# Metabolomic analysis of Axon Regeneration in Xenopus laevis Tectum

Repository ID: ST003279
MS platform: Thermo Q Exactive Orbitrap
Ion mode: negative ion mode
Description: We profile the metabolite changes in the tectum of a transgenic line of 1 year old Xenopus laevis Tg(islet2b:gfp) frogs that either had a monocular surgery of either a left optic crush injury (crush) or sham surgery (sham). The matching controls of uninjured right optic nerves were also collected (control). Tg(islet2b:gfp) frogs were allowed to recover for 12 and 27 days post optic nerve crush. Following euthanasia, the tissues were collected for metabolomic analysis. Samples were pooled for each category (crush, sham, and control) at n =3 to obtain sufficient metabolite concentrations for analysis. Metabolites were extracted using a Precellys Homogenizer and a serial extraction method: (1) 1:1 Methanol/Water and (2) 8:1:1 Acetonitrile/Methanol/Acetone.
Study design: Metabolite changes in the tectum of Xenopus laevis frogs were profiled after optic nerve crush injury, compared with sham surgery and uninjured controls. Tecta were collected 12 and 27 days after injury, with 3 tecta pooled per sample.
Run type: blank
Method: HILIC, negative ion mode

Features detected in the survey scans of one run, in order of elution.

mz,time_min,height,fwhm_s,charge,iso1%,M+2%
134.8640,8.26,1.8e4,5,-,-,-
105.0182,8.26,1.6e4,5,-,-,-
172.8672,8.26,1.6e4,6,-,-,-
158.8459,8.26,1.5e4,6,-,-,-
180.8990,8.26,1.3e4,5,-,-,-
82.9529,8.26,1.1e4,5,-,-,-
134.8648,8.26,1.1e4,8,-,-,-
170.9435,8.26,1.1e4,6,-,-,-
258.9161,8.26,1.0e4,6,-,-,-
128.9586,8.26,9.5e3,6,-,-,-
174.9554,8.26,8.6e3,6,-,-,-
189.9310,8.26,8.3e3,6,-,-,-
104.9527,8.26,8.2e3,5,-,-,-
136.8621,8.26,7.6e3,6,-,-,-
238.9316,8.26,7.5e3,6,-,-,-
204.9437,8.26,6.4e3,13,-,-,-
218.0932,8.26,5.5e3,6,1,19,-
182.8961,8.26,5.2e3,13,-,-,-
248.8871,8.26,4.5e3,6,-,-,-
235.0835,8.26,4.4e3,6,-,-,-
326.9036,8.26,4.3e3,6,-,-,-
127.0002,8.26,4.2e3,6,-,-,-
172.9406,8.26,3.8e3,6,-,-,-
113.9878,8.26,3.6e3,8,-,-,-
242.9435,8.26,3.6e3,6,-,-,-
306.9194,8.26,3.4e3,6,-,-,-
179.9021,8.26,3.4e3,6,-,-,-
257.9192,8.26,3.4e3,19,-,-,-
187.8605,8.26,3.1e3,14,-,-,-
129.9748,8.26,3.1e3,6,-,-,-
228.9027,8.26,3.1e3,6,-,-,-
384.9358,8.26,3.0e3,6,-,-,-
196.9465,8.26,3.0e3,13,-,-,-
240.9287,8.26,2.9e3,14,-,-,-
184.8859,8.26,2.8e3,6,-,-,-
128.8770,8.26,2.8e3,22,-,-,-
316.8748,8.26,2.8e3,19,-,-,-
264.9347,8.26,2.7e3,19,-,-,-
192.9284,8.26,2.6e3,13,-,-,-
247.8903,8.26,2.5e3,6,-,-,-
230.8997,8.26,2.4e3,9,-,-,-
231.9315,8.26,2.3e3,6,-,-,-
421.2270,8.26,2.3e3,13,-,-,-
332.9222,8.26,2.3e3,11,-,-,-
171.8703,8.26,2.2e3,6,-,-,-
136.9089,8.26,2.1e3,9,-,-,-
296.8905,8.26,2.1e3,6,-,-,-
162.9117,8.26,2.1e3,11,-,-,-
262.9764,8.26,2.1e3,14,-,-,-
188.9326,8.26,2.0e3,28,-,-,-
119.9459,8.26,2.0e3,46,-,-,-
330.9639,8.26,1.9e3,16,-,-,-
249.9419,8.26,1.9e3,19,-,-,-
194.9882,8.26,1.9e3,30,-,-,-
194.9148,8.26,1.8e3,14,-,-,-
272.9319,8.26,1.8e3,22,-,-,-
114.9887,8.26,1.7e3,5,-,-,-
250.8842,8.26,1.7e3,31,-,-,-
189.8575,8.26,1.7e3,6,-,-,-
207.8363,8.26,1.7e3,9,-,-,-
257.8193,8.26,1.7e3,20,-,-,-
186.8830,8.26,1.6e3,5,-,-,-
205.8393,8.26,1.5e3,8,-,-,-
238.8582,8.26,1.4e3,14,-,-,-
150.9407,8.26,1.4e3,8,-,-,-
260.9165,8.26,1.4e3,11,-,-,-
203.9468,8.26,1.4e3,20,-,-,-
306.8461,8.26,1.4e3,20,-,-,-
181.8993,8.26,1.3e3,20,-,-,-
182.8993,8.26,1.3e3,8,-,-,-
240.8553,8.26,1.3e3,17,-,-,-
232.9146,8.26,1.2e3,38,-,-,-
262.9028,8.26,1.2e3,8,-,-,-
318.8717,8.26,1.2e3,16,-,-,-
384.8625,8.26,1.1e3,38,-,-,-
148.0065,8.26,9.9e2,36,-,-,-
206.9441,8.26,9.2e2,27,-,-,-
140.9851,8.26,9.2e2,41,-,-,-
186.1031,8.26,9.2e2,5,-,-,-
249.8874,8.26,9.1e2,31,-,-,-
394.8909,8.26,8.8e2,11,-,-,-
146.9650,8.26,8.1e2,22,-,-,-
300.9024,8.26,8.1e2,34,-,-,-
126.9349,8.26,7.2e2,14,-,-,-
138.9060,8.26,6.0e2,25,-,-,-
144.9909,8.26,5.8e2,9,-,-,-
442.8945,8.26,5.6e2,11,-,-,-
87.7340,8.26,4.5e2,14,-,-,-
92.9268,8.29,8.1e3,16,-,-,-
96.9589,8.29,6.9e3,9,-,-,-
94.9239,8.29,5.2e3,16,-,-,-
84.9499,8.29,4.4e3,17,-,-,-
91.0033,8.29,4.1e3,9,-,-,-
107.9927,8.29,2.8e3,16,-,-,-
105.9593,8.29,1.3e3,19,-,-,-
75.0075,8.29,1.2e3,17,-,-,-
112.9824,8.29,1.2e3,17,-,-,-
94.9893,8.29,1.2e3,14,-,-,-
162.9817,8.29,7.6e2,9,-,-,-
142.9742,8.29,7.2e2,67,-,-,-
209.9338,8.29,6.2e2,14,-,-,-
254.9057,8.29,5.5e2,17,-,-,-
132.8668,8.36,1.8e4,14,-,-,-
218.9632,8.36,1.4e3,52,-,-,-
286.8618,8.36,1.0e3,39,-,-,-
87.7274,8.39,9.0e2,76,-,-,-
90.9937,8.39,6.9e2,11,-,-,-
152.8828,8.47,1.2e3,52,-,-,-
310.9314,8.47,9.4e2,27,-,-,-
178.0714,8.47,8.4e2,16,-,-,-
288.8588,8.47,8.4e2,17,-,-,-
142.9089,8.47,6.2e2,17,-,-,-
92.0058,8.52,1.6e4,5,-,-,-
92.9268,8.52,7.6e3,6,-,-,-
93.0067,8.52,6.7e3,5,-,-,-
96.9589,8.52,5.3e3,5,-,-,-
107.9927,8.52,2.6e3,6,-,-,-
158.9902,8.55,3.3e3,14,-,-,-
789.5584,8.55,6.9e2,23,-,-,-
160.8410,8.57,9.3e3,5,-,-,-
70.5964,8.57,2.3e2,14,-,-,-
180.9724,8.63,1.6e4,8,-,-,-
134.8639,8.63,8.8e3,6,-,-,-
190.9279,8.63,8.7e3,6,-,-,-
189.9310,8.63,4.2e3,6,-,-,-
136.8621,8.63,3.8e3,8,-,-,-
210.9313,8.63,2.1e3,9,-,-,-
197.8075,8.63,1.7e3,9,-,-,-
132.8668,8.65,1.4e4,6,-,-,-
160.8428,8.65,6.6e3,6,-,-,-
158.9777,8.65,6.4e3,6,-,-,-
208.9342,8.65,5.7e3,5,-,-,-
127.0002,8.65,2.7e3,6,-,-,-
226.9658,8.65,2.6e3,6,-,-,-
294.9536,8.65,1.3e3,8,-,-,-
87.7287,8.65,9.8e2,53,-,-,-
789.5391,8.65,8.1e2,16,-,-,-
104.9527,8.68,3.7e3,9,-,-,-
87.7249,8.68,7.4e2,13,-,-,-
94.0022,8.68,3.1e2,14,-,-,-
94.0062,8.70,3.1e2,11,-,-,-
170.8701,8.81,1.7e4,11,-,-,-
132.8669,8.81,1.7e4,5,-,-,-
190.9279,8.81,1.7e4,11,-,-,-
248.9606,8.81,1.4e4,8,-,-,-
105.0181,8.81,1.3e4,6,-,-,-
158.8459,8.81,1.1e4,5,-,-,-
172.8672,8.81,1.0e4,6,-,-,-
134.8651,8.81,7.7e3,6,-,-,-
180.8990,8.81,6.9e3,9,-,-,-
128.9586,8.81,6.3e3,8,-,-,-
258.9161,8.81,5.6e3,11,-,-,-
189.9310,8.81,5.3e3,11,-,-,-
316.9481,8.81,5.0e3,8,-,-,-
161.8416,8.81,4.6e3,6,-,-,-
136.8621,8.81,4.4e3,6,-,-,-
126.8800,8.81,2.6e3,5,-,-,-
421.2271,8.81,2.5e3,6,-,-,-
242.9435,8.81,2.5e3,11,-,-,-
158.9903,8.81,2.5e3,16,-,-,-
182.8961,8.81,2.4e3,11,-,-,-
169.8732,8.81,2.1e3,6,-,-,-
326.9037,8.81,1.8e3,11,-,-,-
228.9634,8.81,1.3e3,13,-,-,-
228.9940,8.81,9.7e2,66,-,-,-
138.8594,8.81,8.2e2,13,-,-,-
118.9297,8.81,7.4e2,6,-,-,-
91.8757,8.81,5.9e2,22,-,-,-
208.0643,8.83,2.0e4,6,1,11,28
102.9556,8.83,1.3e4,8,-,-,-
134.8639,8.83,8.1e3,5,-,-,-
226.9658,8.83,7.4e3,6,-,-,-
170.9435,8.83,7.2e3,6,-,-,-
174.9554,8.83,7.1e3,6,-,-,-
208.9343,8.83,5.9e3,6,-,-,-
238.9316,8.83,5.0e3,6,-,-,-
172.9935,8.83,4.6e3,6,-,-,-
104.9527,8.83,4.1e3,11,-,-,-
148.9489,8.83,3.8e3,6,-,-,-
92.9268,8.83,3.6e3,14,-,-,-
235.0835,8.83,3.3e3,8,-,-,-
210.9313,8.83,2.8e3,5,-,-,-
119.0339,8.83,2.6e3,11,-,-,-
96.9589,8.83,2.4e3,20,-,-,-
294.9537,8.83,2.3e3,17,-,-,-
172.9406,8.83,2.3e3,8,-,-,-
159.9786,8.83,2.1e3,8,-,-,-
160.9147,8.83,1.8e3,36,-,-,-
105.9593,8.83,1.8e3,6,-,-,-
159.8444,8.83,1.7e3,6,-,-,-
240.9815,8.83,1.6e3,6,-,-,-
247.8902,8.83,1.5e3,16,-,-,-
94.9893,8.83,1.3e3,11,-,-,-
194.9148,8.83,9.9e2,13,-,-,-
162.9816,8.83,8.9e2,13,-,-,-
75.0075,8.83,7.3e2,11,-,-,-
789.5194,8.83,7.1e2,25,-,-,-
82.9707,8.86,1.1e4,11,-,-,-
84.9499,8.86,2.2e3,11,-,-,-
126.9349,8.86,5.4e2,25,-,-,-
